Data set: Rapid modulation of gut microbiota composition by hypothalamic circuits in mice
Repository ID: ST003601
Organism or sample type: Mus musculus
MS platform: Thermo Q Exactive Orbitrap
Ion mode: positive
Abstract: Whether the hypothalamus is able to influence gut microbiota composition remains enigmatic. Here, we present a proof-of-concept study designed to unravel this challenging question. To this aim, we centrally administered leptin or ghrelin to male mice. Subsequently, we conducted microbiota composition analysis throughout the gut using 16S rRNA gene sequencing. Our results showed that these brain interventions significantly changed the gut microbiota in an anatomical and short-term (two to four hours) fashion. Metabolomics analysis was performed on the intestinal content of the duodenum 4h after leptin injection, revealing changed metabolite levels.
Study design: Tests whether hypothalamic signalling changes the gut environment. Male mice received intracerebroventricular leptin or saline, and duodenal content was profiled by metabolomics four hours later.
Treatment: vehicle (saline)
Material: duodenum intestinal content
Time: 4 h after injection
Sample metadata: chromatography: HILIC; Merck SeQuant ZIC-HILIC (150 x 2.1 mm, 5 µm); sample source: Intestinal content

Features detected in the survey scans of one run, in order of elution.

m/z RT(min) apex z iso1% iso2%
79.9897 0.10 1.7e5 - - -
67.0418 0.16 2.5e5 - - -
81.0472 0.16 1.0e5 - - -
440.3367 0.16 8.6e4 - - -
137.0457 0.21 4.4e5 - - -
102.0662 0.21 3.5e4 - - -
105.0423 0.27 1.1e6 - - -
64.0160 0.27 8.9e5 - - -
79.9898 0.27 3.8e5 - - -
60.0446 0.27 3.4e5 - - -
60.0810 0.27 2.0e5 - - -
62.0603 0.27 1.0e5 - - -
227.1249 0.27 5.6e4 - - -
95.0572 0.27 5.5e4 - - -
768.5522 0.27 4.3e4 - - -
116.0705 0.32 1.2e6 - - -
88.0756 0.32 4.3e5 - - -
83.0407 0.32 9.8e4 - - -
90.0549 0.54 1.1e6 - - -
83.0577 0.54 3.8e5 - - -
96.0573 0.54 4.7e4 - - -
116.0706 0.60 1.1e6 - - -
88.0757 0.60 4.5e5 - - -
123.0552 0.60 3.5e5 - - -
60.0810 0.60 1.9e5 - - -
95.0636 0.60 4.6e4 - - -
84.0443 0.65 8.0e4 - - -
60.0811 0.76 1.7e5 - - -
309.2422 0.87 6.5e5 - - -
355.2840 0.92 1.1e6 - - -
372.3106 0.92 1.1e6 - - -
369.3513 0.92 1.0e6 1 25 -
228.1958 0.92 6.7e5 - - -
244.1906 0.92 4.5e5 - - -
313.2734 0.92 4.0e5 - - -
279.2317 0.92 2.7e5 - - -
295.2266 0.92 2.3e5 - - -
312.2894 0.92 1.5e5 - - -
377.3217 0.92 1.4e5 - - -
297.2421 0.92 1.2e5 - - -
502.4976 0.92 3.7e4 - - -
207.1592 0.98 1.5e6 - - -
224.1857 0.98 1.2e6 - - -
171.1492 0.98 1.1e6 - - -
180.1019 0.98 5.2e5 - - -
139.1118 0.98 5.0e5 - - -
324.2895 0.98 4.7e5 - - -
212.1281 0.98 3.3e5 - - -
251.1851 0.98 3.3e5 - - -
337.2372 0.98 3.1e5 - - -
339.2528 0.98 2.8e5 - - -
353.2320 0.98 2.5e5 - - -
300.2894 0.98 2.4e5 - - -
210.1126 0.98 1.9e5 - - -
351.2166 0.98 1.9e5 - - -
369.2635 0.98 1.8e5 - - -
357.2635 0.98 1.7e5 - - -
321.2421 0.98 1.6e5 - - -
335.2213 0.98 1.5e5 - - -
326.3050 0.98 1.3e5 - - -
394.2950 0.98 1.3e5 - - -
143.1067 0.98 1.3e5 - - -
293.2108 0.98 1.0e5 - - -
237.1484 0.98 9.9e4 - - -
280.2633 0.98 9.7e4 - - -
83.0495 0.98 9.4e4 - - -
211.1329 0.98 9.2e4 - - -
223.1692 0.98 8.3e4 - - -
125.0962 0.98 8.1e4 - - -
240.1229 0.98 7.5e4 - - -
102.0550 0.98 5.5e4 - - -
60.0447 1.04 9.2e5 - - -
84.0574 1.04 9.1e5 1 5 -
261.1266 1.04 8.3e5 - - -
256.1752 1.04 7.2e5 - - -
342.2383 1.04 6.0e5 - - -
239.1487 1.04 5.4e5 - - -
300.2013 1.04 4.7e5 - - -
291.1700 1.04 4.6e5 - - -
83.0405 1.04 3.4e5 - - -
425.3087 1.04 3.3e5 - - -
344.2276 1.04 2.9e5 - - -
110.0201 1.04 2.7e5 - - -
83.0811 1.04 2.6e5 - - -
372.2488 1.04 2.4e5 - - -
388.2538 1.04 2.4e5 - - -
480.2777 1.04 2.3e5 - - -
285.2167 1.04 2.1e5 - - -
259.1651 1.04 1.5e5 - - -
520.3311 1.04 1.5e5 - - -
120.0655 1.04 1.2e5 - - -
174.1126 1.04 1.0e5 - - -
81.0475 1.04 9.8e4 - - -
440.3368 1.04 9.4e4 - - -
186.1488 1.04 8.2e4 - - -
226.1647 1.04 8.1e4 - - -
209.1382 1.04 7.4e4 - - -
140.0705 1.04 4.7e4 - - -
210.1487 1.09 9.0e5 - - -
413.2754 1.09 3.0e5 - - -
181.1334 1.09 2.8e5 - - -
385.2441 1.09 2.3e5 - - -
208.1332 1.09 1.7e5 - - -
277.1544 1.09 1.6e5 - - -
300.1916 1.09 1.4e5 - - -
215.1389 1.15 1.1e6 - - -
201.1233 1.15 9.7e5 - - -
136.1121 1.15 3.1e5 - - -
144.1019 1.15 3.0e5 - - -
167.1178 1.15 6.9e4 - - -
217.1181 1.21 4.6e5 - - -
114.0914 1.21 2.8e5 - - -
150.0913 1.21 1.4e5 - - -
286.1758 1.21 9.3e4 - - -
166.1225 1.21 6.2e4 - - -
156.1019 1.21 5.6e4 - - -
306.2784 1.21 5.4e4 - - -
88.0393 1.26 7.4e5 - - -
86.0600 1.26 5.2e5 - - -
71.0604 1.26 2.5e5 - - -
174.1276 1.26 2.1e5 - - -
110.0200 1.26 2.0e5 - - -
123.0852 1.26 1.7e5 - - -
138.0912 1.26 1.4e5 - - -
108.0808 1.26 8.1e4 - - -
76.0757 1.26 3.5e4 - - -
139.0501 1.26 3.3e4 - - -
222.1334 1.32 1.5e6 - - -
158.0964 1.32 5.6e5 - - -
180.1017 1.32 5.1e5 - - -
305.1856 1.32 4.7e5 - - -
228.1592 1.32 3.9e5 - - -
196.0967 1.32 2.2e5 - - -
371.2422 1.32 2.2e5 - - -
516.2981 1.32 2.0e5 - - -
357.2771 1.32 2.0e5 - - -
406.2796 1.32 1.8e5 - - -
126.0913 1.32 1.8e5 - - -
268.1540 1.32 1.7e5 - - -
357.2630 1.32 1.7e5 - - -
389.2530 1.32 1.7e5 - - -
339.2524 1.32 1.6e5 - - -
154.0862 1.32 1.4e5 - - -
375.2737 1.32 1.3e5 - - -
353.2318 1.32 1.2e5 - - -
404.2643 1.32 1.1e5 - - -
335.1962 1.32 8.8e4 - - -
98.0713 1.32 7.9e4 - - -
112.0870 1.32 7.2e4 - - -
304.1743 1.32 6.9e4 - - -
240.1440 1.32 5.2e4 - - -
146.1175 1.32 4.3e4 - - -
75.0998 1.32 4.3e4 - - -
97.0760 1.32 4.1e4 - - -
157.0972 1.32 3.8e4 - - -
123.0995 1.32 3.6e4 - - -
205.1069 1.37 8.7e5 - - -
242.1384 1.37 7.3e5 - - -
245.0951 1.37 3.5e5 - - -
64.0160 1.37 3.3e5 - - -
230.1385 1.37 2.4e5 - - -
174.1124 1.37 2.0e5 - - -
79.9898 1.37 1.7e5 - - -
79.0413 1.37 1.5e5 - - -
144.0807 1.37 1.3e5 - - -
95.0634 1.37 4.0e4 - - -
151.0614 1.43 1.5e6 - - -
140.1069 1.43 1.5e6 - - -
212.1490 1.43 1.0e6 - - -
151.0964 1.43 4.9e5 - - -
563.2644 1.43 4.8e5 - - -
72.0808 1.43 4.6e5 - - -
168.1229 1.43 3.6e5 - - -
346.1786 1.43 3.2e5 - - -
186.1124 1.43 2.2e5 - - -
134.0811 1.43 5.7e4 - - -
494.3470 1.43 4.6e4 - - -
239.1485 1.48 1.4e6 - - -
245.1493 1.48 1.4e6 - - -
160.0967 1.48 1.1e6 - - -
356.2538 1.48 1.1e6 - - -
529.3267 1.48 9.2e5 - - -
372.2487 1.48 8.7e5 - - -
389.2682 1.48 8.5e5 - - -
300.2012 1.48 7.7e5 - - -
360.1945 1.48 7.4e5 - - -
376.1895 1.48 7.2e5 - - -
482.3473 1.48 6.6e5 - - -
273.1803 1.48 5.0e5 - - -
358.1788 1.48 4.8e5 - - -
176.0374 1.48 4.7e5 - - -
149.0743 1.48 3.8e5 - - -
146.0811 1.48 3.5e5 - - -
158.0810 1.48 3.4e5 - - -
392.2174 1.48 2.5e5 - - -
496.3626 1.48 1.5e5 - - -
204.1230 1.48 1.4e5 - - -
101.0709 1.48 1.2e5 - - -
142.0862 1.48 1.0e5 - - -
167.0895 1.48 4.5e4 - - -
